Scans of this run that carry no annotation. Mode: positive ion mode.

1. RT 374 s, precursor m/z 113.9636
59.0608 25
62.0241 27
71.0293 999
71.9522 28
72.9373 523
80.0345 198
90.0007 22
90.9477 203
91.0010 33
94.0452 35
100.0244 47
108.9580 24
113.9636 84

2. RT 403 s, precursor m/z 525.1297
80.9481 23
126.0370 57
131.0639 35
139.0869 63
153.0474 21
203.0813 823
217.0456 57
217.0650 67
229.0970 73
263.0516 778
263.0800 25
264.0545 29
273.0691 62
289.0669 999
290.0696 87
323.0558 32

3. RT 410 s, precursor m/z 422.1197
82.0210 71
158.0631 74
160.0426 999
186.0585 858
202.0184 81
203.0805 303
215.1496 83
217.1001 82
390.0052 80

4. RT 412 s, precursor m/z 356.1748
80.9477 66
84.9597 383
90.9767 86
141.0475 48
198.8836 57
220.9362 62
237.1150 81
250.9007 75
255.1263 989
256.1299 70
268.9107 79
273.1364 380
297.1368 109
315.1467 999
316.6888 63
317.3354 53
333.1579 563
356.1757 71

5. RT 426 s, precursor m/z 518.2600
80.9481 63
104.1070 293
154.9421 62
172.9520 242
210.9677 278
228.9789 240
457.2043 305
459.2460 73
475.2126 999
476.2133 76

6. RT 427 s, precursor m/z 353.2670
75.9717 33
103.0753 156
248.8998 73
271.7759 40
353.2662 999

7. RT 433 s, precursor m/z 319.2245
65.0273 49
80.9480 183
182.0063 56
192.7849 61
200.9415 52
319.2223 999

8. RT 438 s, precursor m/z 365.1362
188.9188 50
206.9287 170
224.9395 232
365.1368 999

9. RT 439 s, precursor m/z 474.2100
52.0782 22
74.0964 22
83.9855 22
351.1291 39
369.1426 35
387.1512 483
405.1621 999
406.1653 122
410.1672 127
423.1718 141
428.1782 125

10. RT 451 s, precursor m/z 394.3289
116.1219 22
213.0459 24
219.2244 22
221.1573 25
250.7393 22
394.3289 999

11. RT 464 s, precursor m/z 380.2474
56.9651 28
58.9532 25
77.9542 25
89.0596 41
95.0855 24
133.9546 25
189.0055 33
292.8360 122
310.8485 41
321.2095 497
339.1560 39
339.1820 43
339.2205 999
340.2249 105
357.2314 502
362.2364 48
380.2471 58

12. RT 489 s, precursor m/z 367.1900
116.9719 334
116.9845 176
131.0000 161
143.0001 116
145.0159 217
157.0158 132
158.9953 226
170.9951 110
173.0106 457
174.9899 580
177.0057 297
181.0524 150
185.0106 155
187.0260 118
189.0057 544
191.0209 150
203.0211 66
303.1460 999
321.1568 575
326.1630 140
339.1676 189
344.1738 188

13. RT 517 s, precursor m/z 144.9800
62.9294 157
85.0397 22
103.9554 122
120.9649 54
121.9661 999
144.9821 123

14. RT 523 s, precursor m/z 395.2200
116.9718 419
116.9842 256
131.0000 287
145.0157 255
158.9950 369
170.9949 222
173.0106 727
174.9899 838
177.0054 445
181.0516 185
185.0102 218
187.0256 215
189.0054 816
191.0216 175
199.0262 179
203.0211 266
209.0837 213
313.1660 469
331.1774 999
349.1887 522
354.1941 198
367.1976 169

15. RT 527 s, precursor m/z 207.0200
84.9597 33
115.9640 999
116.9723 37
133.9745 315
156.9906 100
165.1137 31
165.9909 76
184.0014 117
207.0174 20

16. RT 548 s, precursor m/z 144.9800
62.9294 177
103.9554 130
120.9648 30
121.9660 999
144.9820 123

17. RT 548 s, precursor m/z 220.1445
72.9373 55
109.0760 32
113.9637 268
124.0871 33
131.9740 51
136.0869 39
137.9229 261
138.9586 332
155.9333 675
155.9743 44
156.9695 999
161.0826 31
173.9442 52
174.9799 43
177.1137 34
178.0966 74
178.1097 32
178.1335 45
178.9496 133
179.0927 43
179.9848 219
220.1452 181

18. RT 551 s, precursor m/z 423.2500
116.9719 435
116.9843 292
131.0003 224
143.0001 173
145.0159 191
158.9951 310
170.9947 152
173.0105 686
174.9898 828
177.0055 626
181.0519 265
185.0102 176
187.0267 257
189.0054 999
195.0674 137
199.0266 150
203.0210 352
213.0417 133
341.1986 386
359.2090 846
377.2192 454
382.2241 150

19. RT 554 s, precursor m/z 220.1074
72.9374 45
90.9476 34
113.9636 124
131.9742 50
136.0872 54
137.1075 49
137.9230 278
138.9589 359
155.9333 558
155.9746 41
156.9694 999
161.1071 55
173.9438 90
174.9790 36
177.0772 47
178.0955 34
178.1090 53
178.1335 54
178.9498 53
179.0928 119
179.9854 190
220.1047 36

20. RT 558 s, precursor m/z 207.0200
115.9640 999
116.9724 40
133.9745 332
148.0866 21
156.9906 111
165.1134 43
165.9909 76
184.0014 128
207.0174 23

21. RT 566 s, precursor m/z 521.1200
57.0703 34
71.0859 27
73.0470 54
81.0698 26
91.0573 120
95.0855 40
149.0445 66
167.0554 150
223.0635 770
224.0642 70
225.0428 666
226.0426 62
227.0222 127
239.0949 34
264.2681 133
265.2715 35
281.0500 101
283.0301 55
299.0610 999
300.0611 134
344.9763 37
418.9941 44

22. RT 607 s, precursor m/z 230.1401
118.9496 259
119.9570 80
120.9647 76
148.0868 130
165.9625 243
189.1134 157
230.1418 999

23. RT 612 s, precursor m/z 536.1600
73.0470 97
91.0573 203
149.0447 172
167.0553 435
168.0556 24
221.0830 22
223.0636 54
225.0428 46
239.0946 94
281.0501 106
283.0295 56
299.0610 999
300.0615 125
344.9761 104
359.0280 76
415.0359 85

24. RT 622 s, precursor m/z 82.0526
54.0344 999
82.0526 207

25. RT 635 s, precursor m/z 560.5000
77.0339 69
97.1074 56
275.8348 68
482.9465 67
560.5019 999

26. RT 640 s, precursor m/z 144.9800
62.9294 158
103.9555 120
121.9660 999
144.9821 132

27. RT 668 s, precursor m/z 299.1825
57.0703 91
58.8961 38
71.0859 58
74.0968 55
99.0801 77
127.1120 53
162.9977 53
195.9306 45
253.1775 63
289.3134 52
299.1830 999

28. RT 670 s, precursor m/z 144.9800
62.9294 163
103.9555 118
121.9661 999
144.9820 129

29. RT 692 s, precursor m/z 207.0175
58.0655 28
115.9640 999
116.9719 30
124.0870 32
133.9745 376
148.0870 25
156.9908 115
165.1134 98
165.9912 68
166.0973 23
184.0015 120
207.0179 22

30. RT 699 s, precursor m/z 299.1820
95.0376 35
140.8591 35
162.9979 58
253.1786 56
299.1824 999

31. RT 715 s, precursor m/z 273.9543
51.0264 42
84.9597 999
102.9702 81
103.0387 51
151.9826 55
176.9001 99
194.9109 506
204.9335 108
208.9860 61
210.9508 383
212.9215 303
214.9178 100
222.9068 75
222.9436 64
224.9218 300
228.9614 267
232.9277 434
238.9487 83
250.9007 91
250.9389 275
268.9089 78

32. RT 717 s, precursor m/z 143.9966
56.9652 114
61.0076 29
70.0128 353
79.0179 999
84.9597 27
88.0231 193
91.0277 21
102.0337 28
121.9660 64

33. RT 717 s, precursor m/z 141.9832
56.9652 83
61.0076 28
70.0128 308
79.0179 999
88.0231 247
102.0337 29
118.9672 37

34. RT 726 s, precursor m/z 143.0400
56.9652 91
60.9580 28
61.0076 21
70.0128 243
79.0180 999
84.9597 64
88.0231 357
97.0075 38
102.0337 21
120.0235 199

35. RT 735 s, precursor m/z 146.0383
55.9348 153
64.9275 165
64.9550 27
70.9581 65
78.9972 54
87.9446 22
88.9527 116
88.9684 196
90.9476 27
97.0075 298
105.9539 156
106.9788 55
118.0641 48
120.0233 103
122.0191 240
123.0228 153
123.9644 999
124.0148 648
128.9507 761
130.0080 69
142.0256 64

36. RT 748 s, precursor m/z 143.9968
56.9652 27
78.9971 34
79.0180 117
84.9598 999
88.0231 50
97.0076 135
102.0128 41
102.9702 195
120.0235 537
120.9807 65
121.9661 47
122.0191 530

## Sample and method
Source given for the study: food fermentation metagenome
Acquired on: Q Exactive
Preparation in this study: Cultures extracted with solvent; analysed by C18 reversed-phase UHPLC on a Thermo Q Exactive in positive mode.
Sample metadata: method: C18 RP-UHPLC positive, Q Exactive; treatment: monoculture
Project: cheese cultures - Jan 2018
Keywords: cheese, bacteria, fungi, untargeted
